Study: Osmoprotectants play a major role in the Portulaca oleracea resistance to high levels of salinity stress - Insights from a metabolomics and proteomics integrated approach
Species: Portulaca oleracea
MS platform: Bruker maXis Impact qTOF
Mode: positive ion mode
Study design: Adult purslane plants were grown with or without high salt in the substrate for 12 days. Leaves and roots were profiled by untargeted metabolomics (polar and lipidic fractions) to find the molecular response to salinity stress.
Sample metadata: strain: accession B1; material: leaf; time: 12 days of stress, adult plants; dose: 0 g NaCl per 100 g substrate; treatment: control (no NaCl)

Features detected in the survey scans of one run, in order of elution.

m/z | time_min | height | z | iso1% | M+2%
926.170 | 10.18 | 1.0e3 | - | - | -
468.392 | 10.18 | 8.1e2 | - | - | -
344.230 | 10.20 | 1.1e3 | - | - | -
315.159 | 10.21 | 1.0e3 | - | - | -
495.836 | 10.21 | 9.1e2 | - | - | -
300.898 | 10.21 | 1.5e3 | - | - | -
983.709 | 10.21 | 1.1e3 | - | - | -
838.604 | 10.21 | 1.0e3 | - | - | -
1003.759 | 10.21 | 8.9e2 | - | - | -
886.732 | 10.22 | 1.3e3 | - | - | -
809.583 | 10.22 | 1.1e3 | 2 | 72 | -
409.384 | 10.22 | 1.0e3 | - | - | -
1041.754 | 10.22 | 9.1e2 | - | - | -
397.274 | 10.22 | 8.3e2 | - | - | -
925.669 | 10.23 | 1.1e3 | - | - | -
406.333 | 10.23 | 8.3e2 | - | - | -
925.767 | 10.24 | 9.8e2 | - | - | -
654.337 | 10.24 | 8.4e2 | - | - | -
486.310 | 10.25 | 1.0e3 | - | - | -
817.265 | 10.26 | 9.4e2 | - | - | -
751.539 | 10.26 | 1.1e3 | - | - | -
778.237 | 10.27 | 1.1e3 | - | - | -
887.736 | 10.27 | 8.6e2 | - | - | -
605.509 | 10.27 | 7.9e2 | - | - | -
299.259 | 10.28 | 9.6e2 | - | - | -
662.152 | 10.28 | 9.4e2 | - | - | -
904.838 | 10.29 | 1.2e3 | 1 | 65 | -
397.278 | 10.29 | 1.0e3 | - | - | -
897.148 | 10.29 | 9.2e2 | - | - | -
345.136 | 10.30 | 1.3e3 | - | - | -
758.227 | 10.30 | 8.7e2 | - | - | -
377.328 | 10.31 | 9.0e2 | - | - | -
549.542 | 10.31 | 8.6e2 | - | - | -
867.625 | 10.32 | 1.1e3 | - | - | -
308.195 | 10.32 | 8.1e2 | - | - | -
1100.293 | 10.32 | 7.8e2 | - | - | -
823.650 | 10.33 | 9.5e2 | - | - | -
327.081 | 10.33 | 8.6e2 | - | - | -
388.256 | 10.33 | 8.0e2 | - | - | -
324.155 | 10.34 | 1.4e3 | - | - | -
